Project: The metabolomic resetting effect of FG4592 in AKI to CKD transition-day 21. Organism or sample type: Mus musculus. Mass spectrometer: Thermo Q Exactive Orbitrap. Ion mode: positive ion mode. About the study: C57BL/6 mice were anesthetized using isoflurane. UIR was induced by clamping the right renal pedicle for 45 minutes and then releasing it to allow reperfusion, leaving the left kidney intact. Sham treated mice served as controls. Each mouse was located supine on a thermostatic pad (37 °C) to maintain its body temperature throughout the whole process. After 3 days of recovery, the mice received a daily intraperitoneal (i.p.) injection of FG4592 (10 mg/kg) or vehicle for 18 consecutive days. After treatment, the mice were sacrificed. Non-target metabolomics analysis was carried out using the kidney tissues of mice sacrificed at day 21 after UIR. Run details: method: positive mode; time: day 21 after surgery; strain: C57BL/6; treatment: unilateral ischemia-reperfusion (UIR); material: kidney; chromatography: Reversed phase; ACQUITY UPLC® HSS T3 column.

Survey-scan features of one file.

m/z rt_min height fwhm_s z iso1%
278.2 13.62 3.5e5 11 - -
233.0 13.62 3.4e5 15 - -
144.0 13.62 3.4e5 88 - -
746.6 13.62 2.0e5 27 - -
180.1 13.62 2.0e5 27 - -
734.6 13.62 1.8e5 33 - -
117.1 13.62 1.7e5 37 - -
778.5 13.64 2.0e6 34 1 55
182.0 13.64 1.4e6 4 - -
298.3 13.64 1.2e6 18 - -
361.3 13.64 9.4e5 17 - -
551.5 13.64 6.6e5 7 - -
685.4 13.64 6.5e5 15 1 50
621.3 13.64 5.9e5 17 1 37
671.5 13.64 4.3e5 46 - -
373.3 13.64 3.6e5 9 - -
774.6 13.64 3.4e5 36 - -
786.6 13.64 3.4e5 25 - -
141.0 13.64 3.2e5 42 - -
584.9 13.64 3.1e5 16 - -
603.3 13.64 2.2e5 14 - -
808.6 13.64 1.7e5 24 - -
194.1 13.67 1.7e6 6 1 13
270.3 13.67 1.5e6 8 - -
145.0 13.67 6.7e5 24 - -
182.0 13.67 5.1e5 7 - -
282.3 13.67 4.6e5 6 - -
477.4 13.67 4.6e5 6 - -
341.3 13.67 4.0e5 15 - -
225.0 13.67 2.8e5 54 - -
765.5 13.67 2.4e5 34 - -
599.5 13.67 2.1e5 51 - -
182.0 13.67 2.1e5 7 - -
99.0 13.67 1.7e5 23 - -
184.1 13.67 1.7e5 17 - -
332.3 13.69 1.9e6 8 - -
426.4 13.69 1.3e6 8 - -
284.3 13.69 1.1e6 5 - -
90.5 13.69 9.6e5 9 - -
88.1 13.69 7.6e5 6 - -
